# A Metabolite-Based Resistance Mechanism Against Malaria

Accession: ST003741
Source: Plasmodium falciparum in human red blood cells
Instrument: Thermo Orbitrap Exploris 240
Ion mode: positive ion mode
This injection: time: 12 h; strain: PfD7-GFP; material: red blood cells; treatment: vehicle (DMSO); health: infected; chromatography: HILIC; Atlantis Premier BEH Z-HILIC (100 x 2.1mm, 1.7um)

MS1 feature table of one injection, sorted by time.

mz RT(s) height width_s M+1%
518.1594 587 1.1e5 5 -
285.1665 588 5.3e5 17 -
258.1093 588 3.5e5 10 -
539.1168 588 3.3e5 14 -
286.1590 588 2.9e5 13 -
745.7717 588 2.9e5 6 -
247.1282 588 2.1e5 5 -
333.0434 588 1.2e5 5 -
131.1176 588 2.7e5 71 -
618.7361 588 2.5e5 5 -
616.1753 588 2.2e5 34 35
194.1169 588 1.5e5 3 -
263.0914 588 1.2e5 3 -
555.1045 588 9.3e4 3 -
552.0968 588 9.3e4 4 -
336.0515 588 9.2e4 4 -
261.0963 588 8.9e4 4 -
317.0070 588 5.7e4 5 -
279.0593 589 5.6e5 7 -
283.0691 589 4.9e5 7 8
521.1672 589 3.1e5 4 21
171.1488 589 2.8e5 8 -
759.2651 589 2.5e5 4 -
537.1413 589 1.2e5 4 -
360.0039 589 6.5e4 4 -
299.0431 590 2.9e5 5 -
494.8107 590 1.3e5 73 -
298.1537 590 7.9e4 4 -
543.1495 590 7.4e4 3 -
113.1070 591 4.1e5 15 -
115.1227 591 2.8e5 18 -
72.0806 591 2.3e5 11 -
406.1310 591 1.1e5 7 -
279.6855 591 1.1e5 12 -
274.0916 591 8.4e4 8 -
64.0156 592 2.3e5 15 -
129.1020 592 1.6e5 43 -
184.9851 593 3.5e5 17 -
102.1275 594 1.8e5 94 -
118.0860 596 4.1e5 21 -
194.1171 596 2.7e5 11 -
154.1335 596 1.6e5 14 10
199.1205 596 9.1e4 12 -
203.2226 597 1.6e5 31 15
132.0764 597 9.1e4 5 -
472.2392 597 7.3e4 9 -
527.1413 599 6.9e4 11 -
217.1042 599 6.6e4 59 -
147.0792 600 2.0e5 7 -
245.9929 600 1.9e5 12 -
147.0723 600 1.8e5 8 -
359.0907 600 1.7e5 11 10
293.0837 600 8.4e4 8 -
147.0809 600 8.1e4 11 -
225.1263 601 2.8e5 10 11
247.1082 601 2.3e5 14 -
101.0707 601 1.8e5 9 -
371.0465 601 1.5e5 10 -
250.0948 601 9.6e4 10 -
290.9650 601 9.2e4 12 -
373.0418 601 7.1e4 9 -
244.0222 601 7.0e4 13 -
234.1208 601 6.8e4 11 -
414.0437 601 6.5e4 11 -
84.0442 601 5.0e5 9 -
385.1744 601 3.8e5 10 -
492.1253 601 2.8e5 6 19
207.0138 601 2.5e5 13 -
346.0563 601 2.4e5 9 8
514.1071 601 2.4e5 8 16
315.1270 601 2.3e5 7 12
148.0732 601 1.8e5 9 -
151.0474 601 1.7e5 7 -
477.1608 601 1.5e5 7 18
152.0315 601 1.4e5 7 -
349.0646 601 1.3e5 9 -
331.0919 601 1.2e5 10 12
682.1576 601 1.2e5 7 28
495.1336 601 1.1e5 8 28
167.0214 601 8.2e4 7 -
638.1941 601 7.6e4 6 -
499.1427 601 7.2e4 8 -
530.0811 601 6.0e4 6 -
337.1089 602 1.3e5 9 -
252.1437 602 1.2e5 11 12
194.1172 605 2.7e5 10 -
313.9803 605 5.8e4 13 -
72.0806 606 2.2e5 58 -
261.0875 612 3.7e5 7 -
192.9983 612 1.8e5 11 -
177.0243 612 5.0e5 11 4
331.0595 613 1.0e5 8 -
231.9773 613 8.6e4 10 -
325.0425 613 5.7e4 8 -
113.1071 614 3.6e5 57 -
87.0551 614 2.8e5 8 -
318.0252 614 2.0e5 7 -
155.0424 614 1.3e5 6 -
277.0614 614 1.2e5 8 -
303.0607 614 1.1e5 8 -
284.1060 614 1.1e5 6 -
321.0334 614 1.0e5 7 -
472.0603 614 8.1e4 6 -
343.0153 614 8.0e4 8 -
116.0340 614 6.9e4 7 -
171.0164 614 6.8e4 6 -
263.0822 615 2.8e5 7 9
247.1083 615 1.8e5 7 9
252.1438 615 5.9e4 8 -
116.0704 616 1.8e5 90 -
291.0143 616 8.9e4 8 -
700.8606 616 8.7e4 13 73
88.0391 616 5.8e4 9 -
110.0567 618 7.1e4 8 -
365.1048 619 5.9e4 10 -
150.0135 620 6.9e4 7 -
245.1128 625 1.5e5 10 14
275.0083 626 6.7e4 7 -
189.1342 627 8.4e4 10 -
276.1549 627 7.1e4 9 -
195.1544 627 5.8e4 9 -
247.0573 630 1.3e5 7 -
384.1871 633 1.4e5 7 20
593.3442 634 7.6e4 18 65
74.0949 637 9.4e4 17 -
255.1005 638 3.8e5 9 8
365.1046 638 1.4e5 7 13
433.0921 638 1.1e5 8 11
427.0752 638 7.9e4 8 18
230.1131 638 5.6e5 5 10
323.1443 638 2.7e5 9 13
344.0905 638 1.0e5 8 14
195.0794 643 5.4e5 8 7
217.0613 643 7.7e4 8 -
274.0917 646 3.8e5 8 12
184.9852 646 3.6e5 57 -
375.2231 646 2.8e5 9 17
314.0840 646 1.3e5 8 14
292.1022 646 8.4e4 8 -
104.1067 648 1.3e5 6 -
144.1016 648 7.0e4 4 -
176.1026 651 4.5e5 8 7
198.0845 651 1.3e5 10 -
159.0761 651 1.1e5 8 -
194.1172 656 2.6e5 26 -
370.0517 656 1.4e5 17 14
153.0769 658 4.5e5 5 -
227.0336 658 1.1e5 12 -
890.7050 658 7.1e4 7 -
192.0240 659 4.1e5 11 7
218.1244 659 1.2e5 6 -
348.0246 659 1.1e5 8 -
148.0561 659 1.1e5 7 -
361.0589 659 8.4e4 11 -
277.0614 659 7.9e4 8 -
374.3007 659 7.5e4 17 20
355.0419 659 5.9e4 11 -
351.0327 660 2.3e5 7 11
517.0592 660 1.4e5 7 24
207.9979 660 1.3e5 12 -
524.2818 660 1.0e5 7 25
263.0822 660 8.9e4 7 -
291.9492 660 5.9e4 8 -
84.0442 661 5.0e5 7 -
132.1016 661 4.3e5 7 -
102.0547 661 3.1e5 8 -
333.0600 661 2.3e5 7 12
495.0774 661 2.1e5 7 17
373.0146 661 1.1e5 9 -
480.1129 661 8.9e4 7 -
147.0762 661 8.6e4 9 -
391.9883 661 6.9e4 11 -
246.9770 661 6.9e4 11 -
352.0304 661 6.6e4 7 -
231.0971 661 9.8e4 17 -
890.7630 661 6.5e4 5 -
118.0860 662 3.7e5 46 -
233.1604 662 1.3e5 6 -
439.1792 662 1.1e5 9 17
397.2050 662 6.2e4 10 -
470.1085 663 7.4e4 10 21
841.2765 664 6.3e4 8 -
238.0447 666 1.2e5 7 -
216.0627 667 4.7e5 7 5
113.1071 675 3.1e5 43 -
890.7041 676 5.6e4 6 -
369.0753 677 1.2e5 8 15
797.1580 679 6.9e4 4 -
637.1557 680 1.3e5 7 23
368.0283 680 8.0e4 10 -
346.0375 680 7.8e4 9 -
346.0463 681 2.9e5 9 9
194.1172 681 2.4e5 12 -
171.1489 681 2.2e5 109 -
615.1736 681 2.1e5 6 -
352.0543 681 1.7e5 11 12
309.0884 681 9.5e4 7 -
841.3883 681 8.1e4 9 -
364.0102 681 7.8e4 9 -
402.0284 681 6.7e4 8 -
